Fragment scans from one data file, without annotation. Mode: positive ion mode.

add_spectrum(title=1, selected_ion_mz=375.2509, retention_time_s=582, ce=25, data={
    72.0793: 2,
    80.9465: 3,
    82.9435: 1,
    90.9753: 1,
    132.9859: 1,
    135.0017: 1,
    230.9157: 1,
    232.9275: 1,
    245.9237: 1,
    292.9265: 1,
    333.8513: 1,
    334.1584: 1,
    335.1662: 2,
    375.2504: 100
})

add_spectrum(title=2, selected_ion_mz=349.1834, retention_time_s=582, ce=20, data={
    80.9469: 1,
    82.9441: 1,
    90.9756: 1,
    135.0021: 1,
    175.0862: 1,
    221.0918: 2,
    234.9272: 1,
    259.0748: 1,
    274.9053: 1,
    284.9362: 1,
    302.8549: 1,
    325.8707: 2,
    349.1831: 100
})

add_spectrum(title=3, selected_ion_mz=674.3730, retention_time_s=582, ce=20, data={
    530.8034: 1,
    668.7014: 1,
    674.3725: 100
})

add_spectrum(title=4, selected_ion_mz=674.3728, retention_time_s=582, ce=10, data={
    674.3724: 96,
    674.7063: 100
})

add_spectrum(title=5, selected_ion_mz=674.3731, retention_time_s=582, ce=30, data={
    84.0785: 13,
    86.0941: 8,
    129.1001: 100,
    175.1170: 21,
    216.1324: 11,
    303.1646: 13,
    398.2385: 9,
    416.2492: 17,
    516.8057: 9,
    530.8037: 17,
    531.3049: 9,
    616.3509: 16,
    616.6855: 15,
    645.6961: 8,
    668.3693: 9,
    668.7014: 14,
    669.0347: 11,
    674.3726: 91
})

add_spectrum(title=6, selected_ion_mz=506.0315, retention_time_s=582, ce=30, data={
    60.0427: 38,
    86.0948: 32,
    102.0534: 24,
    129.1008: 60,
    130.0636: 33,
    147.0750: 28,
    159.0903: 100,
    175.0700: 16,
    175.1176: 29,
    288.2022: 30,
    401.2866: 23,
    449.9137: 16,
    459.2450: 30,
    482.2525: 20,
    482.5865: 16,
    488.2577: 21,
    488.3188: 57,
    506.0315: 23
})

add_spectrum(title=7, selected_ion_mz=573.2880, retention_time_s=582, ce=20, data={
    72.0810: 68,
    102.0551: 38,
    118.0864: 55,
    129.1022: 12,
    201.0870: 60,
    217.0819: 25,
    229.1183: 100,
    230.1219: 8,
    245.0768: 62,
    247.1288: 44,
    300.1552: 12,
    318.1659: 22,
    344.1451: 15,
    414.7082: 20,
    425.9643: 10,
    450.2266: 23,
    450.7284: 9,
    514.7486: 14
})

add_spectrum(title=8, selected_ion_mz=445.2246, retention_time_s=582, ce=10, data={
    440.9677: 2,
    441.2183: 2,
    441.4696: 1,
    445.2246: 100
})

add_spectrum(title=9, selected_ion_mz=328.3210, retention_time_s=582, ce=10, data={
    72.0808: 1,
    283.1754: 6,
    328.3209: 100
})

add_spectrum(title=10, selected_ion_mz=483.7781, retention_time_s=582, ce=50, data={
    82.0650: 3,
    110.0600: 3,
    110.0963: 2,
    118.0862: 4,
    126.0912: 3,
    136.0755: 2,
    153.1023: 5,
    154.0862: 100,
    155.0895: 7,
    171.1127: 8,
    172.0968: 30,
    173.1002: 2,
    196.1444: 7,
    197.1284: 7,
    342.2028: 2
})

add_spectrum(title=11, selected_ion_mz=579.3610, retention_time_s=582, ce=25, data={
    154.0861: 29,
    171.1127: 100,
    172.0967: 78,
    189.1233: 9,
    232.1654: 16,
    299.1599: 9,
    342.2020: 38,
    385.2442: 21,
    400.2497: 18,
    421.7706: 17,
    433.2653: 13,
    485.3026: 27,
    485.8037: 12,
    493.8154: 9,
    506.8242: 9,
    570.3554: 31,
    570.8567: 20,
    579.3607: 59
})

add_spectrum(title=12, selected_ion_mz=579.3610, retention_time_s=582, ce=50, data={
    110.0965: 2,
    118.0862: 3,
    153.1023: 9,
    154.0862: 100,
    155.0895: 7,
    171.1128: 27,
    172.0968: 20,
    184.1206: 3,
    196.1444: 13,
    197.1285: 12,
    214.1550: 6,
    215.1391: 3,
    342.2020: 3,
    366.2498: 3,
    367.2333: 5,
    384.2604: 2
})

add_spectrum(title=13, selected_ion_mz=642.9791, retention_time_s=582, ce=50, data={
    70.0655: 60,
    83.0608: 6,
    84.0447: 12,
    84.0812: 42,
    86.0968: 32,
    101.0713: 9,
    102.0553: 7,
    110.0716: 100,
    129.1026: 41,
    183.1495: 12,
    187.0716: 7,
    194.0927: 8,
    221.1036: 6,
    239.1141: 16,
    240.1345: 7,
    249.0985: 9,
    267.1091: 26,
    362.1825: 15
})

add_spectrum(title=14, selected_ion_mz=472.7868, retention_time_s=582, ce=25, data={
    154.0862: 27,
    171.1127: 62,
    172.0967: 45,
    189.1234: 25,
    306.1916: 23,
    315.1968: 52,
    315.6984: 15,
    342.2022: 51,
    343.2054: 7,
    378.7286: 13,
    399.7578: 11,
    400.2497: 100,
    400.7511: 39,
    408.7628: 17,
    433.2657: 14,
    463.7813: 20,
    464.2829: 9,
    472.7867: 24
})

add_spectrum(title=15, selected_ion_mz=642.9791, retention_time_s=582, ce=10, data={
    642.9788: 100,
    643.3129: 98
})

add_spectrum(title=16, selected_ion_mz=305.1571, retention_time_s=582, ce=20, data={
    305.1570: 100
})

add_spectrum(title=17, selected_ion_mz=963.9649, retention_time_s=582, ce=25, data={
    110.0717: 46,
    239.1141: 19,
    249.0985: 14,
    267.1090: 100,
    268.1128: 10,
    362.1824: 30,
    373.1831: 8,
    380.1929: 31,
    437.1813: 15,
    508.2514: 25,
    566.2240: 9,
    637.2937: 27,
    765.3883: 15,
    830.9136: 7,
    860.4620: 7,
    931.9651: 28,
    932.4670: 27,
    963.9640: 68
})

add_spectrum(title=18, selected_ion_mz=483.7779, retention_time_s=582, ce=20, data={
    171.1126: 1,
    172.0966: 7,
    263.1598: 5,
    342.2022: 6,
    352.7012: 3,
    398.2329: 4,
    398.7346: 1,
    455.2477: 1,
    483.7777: 100
})

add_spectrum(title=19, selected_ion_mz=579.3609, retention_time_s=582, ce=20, data={
    154.0860: 3,
    171.1128: 15,
    172.0968: 14,
    189.1229: 2,
    232.1655: 4,
    299.1597: 3,
    342.2017: 8,
    385.2447: 5,
    421.7709: 3,
    476.3073: 2,
    485.3025: 7,
    485.8045: 3,
    493.8161: 3,
    548.8338: 3,
    570.3555: 18,
    570.8570: 10,
    571.3589: 3,
    579.3606: 100
})

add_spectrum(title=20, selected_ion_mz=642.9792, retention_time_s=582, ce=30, data={
    70.0654: 32,
    84.0811: 21,
    86.0967: 39,
    110.0715: 100,
    129.1024: 46,
    183.1494: 21,
    239.1140: 20,
    240.1343: 12,
    249.0983: 12,
    267.1089: 51,
    430.7348: 21,
    439.7402: 15,
    449.7169: 11,
    481.7160: 27,
    482.2179: 12,
    483.2560: 17,
    508.2513: 11,
    637.2943: 14
})

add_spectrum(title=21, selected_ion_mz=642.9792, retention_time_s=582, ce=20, data={
    110.0716: 3,
    267.1090: 4,
    430.7346: 1,
    439.7401: 2,
    440.2416: 1,
    481.7161: 5,
    482.2176: 2,
    483.2561: 4,
    483.7574: 2,
    525.2321: 1,
    588.3247: 1,
    588.8262: 1,
    621.6460: 5,
    621.9805: 5,
    622.3145: 2,
    636.9753: 2,
    637.3074: 2,
    642.9790: 100
})

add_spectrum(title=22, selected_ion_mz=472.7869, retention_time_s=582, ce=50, data={
    110.0965: 3,
    118.0863: 5,
    126.0913: 2,
    153.1023: 8,
    154.0863: 100,
    155.0895: 7,
    171.1128: 13,
    172.0968: 19,
    184.1206: 5,
    196.1445: 13,
    197.1285: 16,
    214.1550: 4,
    324.1917: 3,
    342.2024: 4,
    367.2336: 3
})

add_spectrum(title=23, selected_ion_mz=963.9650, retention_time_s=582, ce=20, data={
    110.0717: 3,
    249.0983: 1,
    267.1090: 12,
    362.1823: 2,
    380.1928: 4,
    437.1814: 4,
    508.2511: 4,
    566.2238: 3,
    637.2946: 5,
    765.3883: 1,
    830.9134: 3,
    878.4725: 2,
    906.4510: 2,
    906.9534: 2,
    931.9659: 9,
    932.4671: 9,
    932.9660: 3,
    963.9641: 100
})

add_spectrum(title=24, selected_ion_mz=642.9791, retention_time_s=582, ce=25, data={
    70.0654: 9,
    86.0968: 15,
    110.0716: 46,
    129.1024: 18,
    239.1140: 9,
    267.1089: 37,
    430.7348: 16,
    439.7402: 21,
    469.2586: 11,
    481.7160: 43,
    482.2174: 18,
    483.2560: 30,
    483.7575: 14,
    525.2319: 12,
    621.6461: 22,
    621.9800: 18,
    622.3149: 9,
    642.9788: 100
})

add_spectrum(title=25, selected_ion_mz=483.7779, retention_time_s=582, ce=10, data={
    482.8485: 1,
    482.9643: 1,
    483.2547: 1,
    483.2940: 1,
    483.7776: 100,
    483.9720: 3
})

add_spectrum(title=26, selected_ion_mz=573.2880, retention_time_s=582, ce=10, data={
    72.0811: 2,
    118.0864: 4,
    201.0872: 1,
    229.1184: 3,
    245.0769: 5,
    247.1289: 8,
    318.1659: 5,
    344.1454: 3,
    417.2341: 1,
    425.9644: 13,
    450.2269: 2,
    500.7499: 1,
    514.7481: 24,
    515.2498: 11,
    515.7506: 3,
    564.2825: 5,
    564.7826: 3,
    573.2876: 100
})

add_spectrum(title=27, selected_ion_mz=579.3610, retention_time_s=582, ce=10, data={
    570.3565: 1,
    579.3607: 100
})

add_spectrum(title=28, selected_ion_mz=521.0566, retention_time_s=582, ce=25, data={
    225.0247: 2,
    252.2687: 2,
    264.2687: 26,
    265.2721: 4,
    280.2636: 7,
    282.2792: 5,
    311.0401: 24,
    312.0422: 3,
    329.0511: 36,
    330.0533: 7,
    337.0195: 5,
    355.0298: 100,
    356.0321: 18,
    372.0788: 4,
    373.0404: 26,
    374.0429: 5,
    502.4980: 19,
    503.5012: 8
})

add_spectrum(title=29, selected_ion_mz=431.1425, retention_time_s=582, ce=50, data={
    56.9650: 100,
    70.0654: 10,
    83.0605: 11,
    84.0445: 17,
    84.0810: 11,
    86.0966: 15,
    105.0336: 44,
    110.0714: 58,
    135.0078: 13,
    152.0319: 9,
    197.0122: 46,
    198.9697: 10,
    211.9767: 10,
    215.0227: 28,
    216.9804: 14,
    222.9914: 14,
    241.0019: 36,
    343.0071: 19
})

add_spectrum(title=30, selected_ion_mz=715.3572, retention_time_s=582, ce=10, data={
    189.0160: 2,
    239.1139: 1,
    423.2341: 1,
    715.3567: 100
})

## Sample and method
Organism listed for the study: Homo sapiens
Study: Recurrent unidentified spectra of human plasma (consensus spectra)
